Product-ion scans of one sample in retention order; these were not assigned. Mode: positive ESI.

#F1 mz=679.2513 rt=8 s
337.105 / 56;
338.110 / 9;
365.136 / 100;
366.138 / 19

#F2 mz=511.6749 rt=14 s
138.055 / 20;
168.065 / 8;
186.075 / 5;
204.087 / 8;
245.050 / 8;
263.061 / 13;
264.062 / 3;
305.073 / 7;
347.094 / 4;
365.105 / 100;
366.109 / 16

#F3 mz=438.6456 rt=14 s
122.924 / 11;
126.053 / 28;
138.054 / 100;
143.020 / 16;
144.065 / 26;
161.030 / 14;
168.066 / 29;
185.031 / 14;
186.076 / 21;
187.044 / 20;
203.040 / 20;
204.086 / 22;
245.051 / 46;
246.052 / 14;
263.061 / 53;
264.064 / 13;
286.075 / 13;
305.070 / 22

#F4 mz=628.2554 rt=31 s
143.118 / 12;
171.113 / 12;
221.128 / 69;
222.133 / 11;
249.122 / 32;
251.139 / 27;
261.121 / 16;
269.151 / 7;
279.133 / 13;
304.149 / 8;
325.137 / 7;
382.161 / 100;
383.163 / 24;
394.163 / 17;
412.170 / 23;
413.180 / 7;
448.197 / 5;
625.033 / 11

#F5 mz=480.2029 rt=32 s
103.054 / 5;
120.081 / 100;
121.084 / 10;
131.048 / 5;
149.061 / 10;
166.086 / 93;
167.088 / 8;
337.102 / 6;
396.176 / 3

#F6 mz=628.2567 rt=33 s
143.117 / 11;
171.112 / 17;
221.128 / 67;
222.133 / 14;
233.127 / 9;
249.122 / 48;
251.139 / 33;
261.127 / 13;
269.151 / 13;
279.131 / 18;
325.140 / 8;
382.160 / 100;
383.162 / 17;
394.160 / 14;
412.172 / 21;
413.178 / 10;
430.179 / 9;
625.036 / 17

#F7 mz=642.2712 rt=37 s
149.060 / 10;
164.106 / 9;
194.119 / 6;
196.135 / 10;
229.118 / 9;
230.136 / 7;
279.134 / 12;
283.093 / 15;
307.130 / 11;
318.163 / 7;
319.129 / 10;
396.177 / 100;
397.180 / 20;
408.176 / 22;
426.188 / 32;
427.192 / 7;
444.198 / 11;
462.209 / 16

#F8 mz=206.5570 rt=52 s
91.054 / 5;
115.054 / 16;
116.056 / 6;
117.057 / 16;
118.065 / 93;
119.067 / 12;
130.065 / 19;
132.081 / 24;
142.065 / 25;
143.073 / 44;
144.081 / 50;
145.085 / 7;
146.060 / 100;
147.064 / 9;
159.092 / 22;
160.077 / 4;
170.059 / 16;
188.071 / 17

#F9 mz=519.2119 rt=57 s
144.082 / 4;
146.060 / 14;
188.071 / 100;
189.073 / 11;
205.097 / 27;
206.101 / 3;
212.128 / 3;
230.139 / 8;
277.195 / 4;
337.103 / 13;
437.238 / 4

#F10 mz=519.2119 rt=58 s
144.081 / 3;
146.060 / 11;
159.092 / 3;
188.071 / 100;
189.074 / 13;
205.096 / 17;
212.128 / 4;
230.136 / 8;
277.188 / 5;
305.184 / 4;
307.202 / 4;
337.104 / 16

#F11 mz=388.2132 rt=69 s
86.097 / 3;
116.071 / 7;
164.107 / 5;
184.096 / 3;
194.117 / 4;
212.128 / 17;
229.152 / 5;
230.138 / 100;
231.142 / 5;
233.078 / 9;
242.103 / 7;
248.150 / 9;
307.165 / 24;
337.176 / 5;
355.188 / 22;
373.203 / 5

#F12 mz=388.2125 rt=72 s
86.098 / 4;
116.071 / 6;
128.070 / 4;
128.107 / 4;
164.109 / 11;
194.079 / 5;
194.117 / 4;
212.127 / 19;
229.156 / 4;
230.139 / 100;
231.141 / 8;
233.077 / 6;
242.102 / 7;
248.149 / 5;
307.166 / 24;
355.186 / 30;
373.200 / 8

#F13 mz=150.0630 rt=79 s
77.041 / 20;
95.050 / 31;
105.035 / 100;
106.040 / 7;
150.063 / 4

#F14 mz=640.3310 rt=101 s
164.107 / 17;
194.117 / 17;
196.131 / 16;
212.127 / 12;
230.138 / 22;
277.191 / 57;
278.191 / 16;
281.149 / 11;
305.185 / 32;
307.203 / 17;
317.188 / 10;
335.197 / 14;
394.234 / 100;
395.236 / 30;
406.231 / 25;
424.245 / 59;
425.247 / 18;
602.022 / 10

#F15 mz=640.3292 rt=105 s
164.107 / 13;
194.117 / 14;
196.132 / 27;
199.181 / 10;
227.174 / 9;
230.140 / 18;
277.191 / 60;
278.194 / 11;
305.185 / 28;
307.203 / 23;
335.197 / 18;
343.222 / 10;
394.234 / 100;
395.235 / 28;
406.234 / 20;
424.244 / 54;
425.250 / 9;
460.269 / 10

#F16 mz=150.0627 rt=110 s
77.040 / 23;
95.049 / 25;
96.049 / 4;
105.036 / 100;
106.043 / 6;
150.064 / 4

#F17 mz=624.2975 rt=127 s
477.989 / 4;
540.006 / 10;
558.017 / 3;
622.030 / 100

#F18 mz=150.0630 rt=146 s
77.040 / 17;
95.049 / 31;
105.036 / 100;
106.043 / 5;
107.050 / 16

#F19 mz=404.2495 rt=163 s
86.098 / 21;
128.107 / 9;
138.055 / 7;
164.106 / 35;
168.102 / 8;
186.113 / 7;
194.117 / 13;
196.133 / 27;
210.113 / 14;
212.129 / 43;
230.139 / 100;
245.188 / 15;
258.136 / 11;
323.198 / 97;
324.201 / 7;
353.205 / 21;
371.220 / 37;
389.230 / 12

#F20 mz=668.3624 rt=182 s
196.132 / 21;
227.174 / 11;
230.139 / 11;
277.192 / 59;
278.193 / 10;
305.186 / 35;
307.202 / 25;
309.181 / 10;
317.186 / 12;
325.215 / 10;
335.198 / 14;
392.193 / 7;
422.266 / 100;
423.270 / 24;
434.266 / 29;
452.278 / 49;
453.282 / 13;
622.030 / 18

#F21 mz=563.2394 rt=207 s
167.068 / 4;
245.070 / 12;
247.094 / 22;
248.098 / 3;
263.080 / 19;
267.157 / 7;
285.131 / 7;
301.096 / 32;
302.100 / 5;
305.134 / 4;
319.107 / 100;
320.113 / 14;
321.130 / 5;
337.104 / 11;
338.110 / 4;
563.245 / 5

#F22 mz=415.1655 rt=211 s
189.044 / 4;
209.049 / 5;
227.059 / 28;
245.070 / 85;
246.073 / 8;
263.080 / 100;
264.085 / 9;
281.092 / 6;
415.167 / 7

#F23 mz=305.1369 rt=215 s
105.033 / 25;
111.081 / 26;
121.102 / 22;
123.082 / 33;
125.094 / 24;
135.080 / 20;
141.092 / 27;
149.099 / 21;
150.101 / 21;
190.131 / 23;
209.119 / 31;
210.122 / 30;
215.145 / 25;
245.074 / 59;
263.080 / 27;
289.144 / 98;
291.156 / 20;
305.136 / 100

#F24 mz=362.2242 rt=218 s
95.086 / 6;
105.034 / 78;
105.070 / 7;
106.038 / 8;
109.065 / 8;
123.045 / 7;
133.087 / 10;
137.063 / 6;
139.111 / 6;
149.059 / 11;
153.093 / 6;
163.075 / 100;
164.079 / 12;
167.070 / 9;
181.048 / 7;
245.064 / 6;
273.118 / 6;
301.102 / 7

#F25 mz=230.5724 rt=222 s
77.040 / 8;
95.049 / 13;
105.034 / 100;
106.038 / 11;
117.004 / 3;
119.003 / 4;
149.060 / 53;
150.063 / 10;
160.992 / 14;
163.028 / 7;
179.002 / 31;
180.008 / 3;
181.037 / 3;
197.013 / 57;
198.016 / 3;
215.023 / 79;
216.026 / 7

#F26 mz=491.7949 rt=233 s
89.061 / 45;
133.066 / 16;
133.087 / 39;
144.078 / 16;
149.060 / 25;
155.098 / 22;
166.090 / 19;
177.113 / 40;
218.101 / 19;
233.078 / 21;
267.051 / 19;
281.173 / 18;
303.144 / 67;
331.152 / 16;
385.054 / 27;
469.251 / 18;
489.269 / 100;
490.267 / 28

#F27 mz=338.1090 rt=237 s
109.102 / 26;
145.100 / 25;
149.061 / 34;
149.096 / 40;
267.058 / 24;
336.186 / 75;
338.111 / 100

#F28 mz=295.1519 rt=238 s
93.069 / 9;
95.051 / 6;
95.087 / 9;
97.065 / 9;
105.032 / 9;
107.085 / 12;
109.067 / 7;
109.101 / 6;
125.098 / 10;
133.104 / 12;
135.081 / 11;
149.096 / 12;
179.000 / 7;
197.014 / 7;
215.019 / 13;
237.095 / 9;
277.141 / 11;
295.153 / 100

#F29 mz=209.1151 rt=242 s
77.040 / 12;
95.049 / 14;
105.034 / 100;
106.037 / 5;
149.059 / 34

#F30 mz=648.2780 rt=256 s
149.061 / 7;
335.184 / 15;
337.106 / 100;
338.110 / 15;
648.284 / 5

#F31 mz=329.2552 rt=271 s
70.067 / 4;
105.034 / 23;
112.086 / 5;
116.072 / 3;
149.060 / 100;
150.065 / 5;
158.093 / 13;
158.155 / 3;
175.118 / 8;
270.207 / 6;
312.226 / 3;
329.257 / 13

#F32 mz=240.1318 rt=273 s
77.040 / 4;
95.050 / 5;
105.034 / 100;
106.038 / 13;
163.076 / 24

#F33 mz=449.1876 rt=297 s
99.081 / 22;
104.049 / 19;
120.080 / 13;
124.089 / 58;
134.061 / 36;
150.056 / 67;
186.034 / 15;
204.044 / 92;
216.139 / 57;
218.154 / 33;
225.115 / 21;
227.129 / 21;
278.140 / 98;
279.145 / 15;
326.105 / 15;
447.236 / 23;
447.274 / 13;
449.188 / 100

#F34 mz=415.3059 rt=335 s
91.056 / 4;
105.034 / 5;
125.100 / 4;
147.120 / 3;
149.060 / 5;
197.016 / 4;
229.138 / 4;
245.070 / 5;
281.177 / 4;
367.179 / 4;
385.191 / 4;
389.228 / 4;
413.228 / 4;
413.287 / 12;
415.306 / 100

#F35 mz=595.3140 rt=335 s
109.102 / 3;
125.095 / 3;
189.115 / 3;
209.078 / 13;
210.080 / 3;
227.128 / 6;
279.158 / 20;
281.139 / 4;
337.107 / 14;
383.341 / 5;
385.192 / 4;
407.208 / 11;
409.223 / 9;
435.200 / 9;
592.363 / 5;
592.414 / 17;
593.334 / 22;
595.312 / 100

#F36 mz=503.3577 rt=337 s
97.103 / 2;
123.044 / 2;
125.097 / 3;
135.116 / 3;
145.100 / 4;
149.060 / 2;
151.116 / 3;
155.107 / 3;
189.124 / 2;
245.073 / 4;
275.158 / 2;
319.187 / 5;
345.214 / 3;
417.158 / 2;
501.286 / 9;
501.333 / 9;
503.357 / 100

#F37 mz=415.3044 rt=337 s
109.103 / 3;
125.097 / 5;
149.064 / 4;
155.107 / 4;
239.119 / 4;
245.078 / 4;
353.204 / 7;
413.240 / 4;
413.293 / 22;
415.305 / 100

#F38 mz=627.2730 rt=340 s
213.112 / 7;
227.128 / 14;
263.079 / 7;
301.096 / 7;
337.104 / 5;
401.153 / 4;
439.166 / 18;
453.184 / 12;
457.178 / 13;
458.177 / 4;
471.194 / 5;
542.015 / 10;
623.039 / 6;
624.038 / 100;
624.313 / 24;
625.035 / 14;
625.323 / 12;
627.276 / 38

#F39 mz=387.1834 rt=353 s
95.086 / 6;
105.073 / 5;
113.062 / 4;
119.051 / 100;
120.053 / 13;
125.098 / 7;
137.059 / 5;
153.092 / 4;
189.113 / 6;
233.070 / 4;
267.123 / 8;
293.210 / 10;
369.231 / 4;
385.289 / 4

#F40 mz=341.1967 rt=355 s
105.035 / 100;
106.039 / 8;
109.101 / 7;
111.085 / 5;
123.043 / 4;
123.082 / 5;
133.100 / 4;
147.118 / 4;
149.056 / 6;
149.097 / 5;
163.076 / 78;
164.077 / 4;
245.069 / 5;
259.170 / 8;
269.138 / 6;
285.072 / 4;
285.131 / 4;
341.196 / 31

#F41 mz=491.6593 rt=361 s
105.034 / 38;
106.038 / 3;
149.061 / 60;
150.064 / 6;
179.002 / 3;
197.013 / 6;
215.024 / 10;
267.055 / 6;
285.066 / 9;
334.099 / 100;
335.101 / 13;
345.067 / 3;
371.083 / 11;
389.093 / 8;
475.109 / 29;
476.113 / 8

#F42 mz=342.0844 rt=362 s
77.040 / 4;
95.051 / 7;
105.035 / 100;
106.037 / 5;
149.061 / 60;
150.063 / 4;
150.984 / 21;
163.076 / 22;
168.996 / 6;
177.002 / 4;
194.975 / 4;
195.010 / 13;
212.986 / 16;
230.997 / 5;
239.002 / 15;
265.016 / 5;
283.028 / 17

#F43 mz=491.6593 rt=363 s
105.034 / 40;
149.061 / 61;
150.064 / 7;
179.002 / 4;
197.013 / 7;
215.024 / 11;
267.055 / 6;
285.066 / 9;
334.098 / 100;
335.102 / 13;
345.066 / 4;
371.083 / 12;
389.094 / 9;
475.109 / 28;
476.113 / 7

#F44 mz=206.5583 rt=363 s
77.041 / 10;
95.051 / 18;
105.035 / 100;
106.038 / 8;
150.986 / 17;
160.991 / 17;
179.003 / 52;
197.013 / 82;
198.016 / 6

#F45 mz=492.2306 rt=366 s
105.034 / 42;
149.060 / 76;
150.064 / 9;
184.074 / 10;
197.012 / 8;
215.025 / 10;
267.055 / 5;
285.066 / 11;
326.168 / 7;
334.099 / 100;
335.101 / 12;
335.170 / 5;
355.218 / 10;
371.084 / 12;
373.229 / 15;
389.093 / 9;
475.111 / 28;
476.112 / 7

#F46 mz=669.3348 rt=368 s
337.108 / 6;
353.198 / 3;
355.217 / 12;
369.196 / 4;
371.211 / 10;
373.229 / 100;
374.233 / 24;
391.239 / 38;
392.242 / 7;
669.336 / 17

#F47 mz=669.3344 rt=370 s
227.127 / 6;
247.088 / 17;
261.099 / 9;
337.107 / 29;
338.109 / 9;
353.082 / 15;
353.203 / 19;
355.218 / 14;
359.219 / 7;
371.212 / 71;
372.215 / 12;
373.228 / 100;
374.230 / 18;
389.221 / 21;
391.238 / 31;
392.241 / 7;
667.323 / 23;
669.335 / 17

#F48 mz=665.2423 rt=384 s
233.071 / 5;
337.106 / 76;
338.109 / 19;
349.197 / 4;
349.230 / 4;
351.122 / 100;
351.185 / 5;
351.212 / 4;
352.126 / 21;
353.129 / 5;
353.201 / 6;
357.149 / 4;
371.211 / 13;
385.194 / 5;
389.223 / 4;
622.042 / 5;
663.347 / 10;
663.435 / 14

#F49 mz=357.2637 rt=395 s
77.041 / 2;
105.035 / 39;
163.076 / 47;
164.079 / 2;
357.263 / 100

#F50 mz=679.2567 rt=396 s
337.107 / 100;
338.111 / 20;
365.138 / 69;
366.142 / 15

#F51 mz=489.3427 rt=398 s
105.036 / 2;
135.120 / 4;
192.039 / 4;
215.026 / 3;
233.155 / 2;
247.085 / 2;
329.201 / 2;
383.156 / 2;
401.171 / 7;
419.179 / 17;
420.185 / 4;
437.190 / 9;
486.266 / 2;
487.290 / 5;
487.334 / 7;
489.342 / 100

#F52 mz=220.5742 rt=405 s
77.041 / 13;
95.050 / 20;
105.036 / 63;
106.039 / 6;
150.986 / 19;
160.994 / 17;
168.996 / 5;
179.002 / 30;
197.014 / 68;
215.024 / 100;
216.028 / 5

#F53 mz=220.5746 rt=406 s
77.042 / 13;
95.050 / 12;
105.036 / 89;
150.986 / 11;
160.991 / 22;
168.998 / 8;
179.003 / 37;
197.013 / 51;
202.016 / 4;
215.023 / 100;
216.026 / 5

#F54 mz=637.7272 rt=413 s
89.061 / 5;
133.087 / 10;
144.077 / 5;
166.092 / 5;
177.114 / 11;
188.104 / 5;
247.208 / 9;
291.232 / 5;
319.195 / 12;
337.106 / 20;
337.207 / 100;
338.210 / 17;
355.218 / 41;
356.220 / 11;
365.138 / 8;
373.228 / 9;
407.205 / 5;
451.231 / 7

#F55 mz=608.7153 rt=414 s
89.061 / 52;
121.066 / 26;
124.082 / 12;
133.087 / 86;
144.078 / 35;
166.091 / 20;
177.112 / 37;
188.105 / 16;
247.207 / 38;
291.233 / 15;
317.211 / 18;
337.107 / 17;
407.205 / 33;
408.210 / 13;
451.229 / 34;
495.263 / 25;
605.428 / 100;
606.430 / 57

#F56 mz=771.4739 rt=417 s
89.061 / 6;
133.087 / 12;
144.077 / 5;
147.080 / 2;
165.091 / 2;
166.091 / 4;
177.113 / 7;
188.105 / 3;
221.140 / 2;
247.207 / 7;
291.234 / 4;
407.207 / 3;
451.232 / 3;
495.259 / 3;
768.457 / 7;
768.974 / 5;
769.486 / 4;
771.469 / 100

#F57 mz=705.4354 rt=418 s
89.062 / 6;
121.067 / 3;
133.087 / 10;
144.079 / 2;
166.092 / 3;
177.113 / 5;
247.207 / 6;
291.234 / 4;
337.209 / 3;
365.140 / 20;
366.144 / 3;
407.206 / 3;
451.234 / 3;
495.262 / 2;
702.424 / 7;
702.927 / 5;
703.426 / 3;
705.430 / 100

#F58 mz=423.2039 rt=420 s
133.085 / 7;
152.995 / 8;
162.981 / 9;
180.992 / 22;
319.198 / 8;
337.207 / 48;
338.213 / 9;
353.166 / 7;
353.202 / 9;
355.217 / 14;
367.139 / 14;
368.138 / 6;
371.215 / 12;
372.218 / 8;
401.167 / 7;
419.180 / 10;
421.260 / 21;
423.203 / 100

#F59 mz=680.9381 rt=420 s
89.062 / 7;
121.065 / 3;
133.088 / 11;
144.079 / 4;
166.091 / 4;
177.114 / 7;
247.208 / 5;
291.235 / 5;
337.108 / 45;
338.111 / 10;
365.139 / 100;
366.143 / 20;
367.143 / 3;
677.449 / 6;
678.453 / 4

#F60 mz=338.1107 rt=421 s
105.036 / 26;
163.076 / 31;
227.084 / 47;
255.038 / 23;
275.148 / 23;
283.152 / 17;
335.196 / 32;
338.111 / 100

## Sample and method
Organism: Homo sapiens
Acquired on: maXis
Preparation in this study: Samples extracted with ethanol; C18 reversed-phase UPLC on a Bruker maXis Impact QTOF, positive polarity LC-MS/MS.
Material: feces
Method: C18 RP-UPLC maXis Impact positive mode
Clinical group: healthy late preterm infant
Keywords: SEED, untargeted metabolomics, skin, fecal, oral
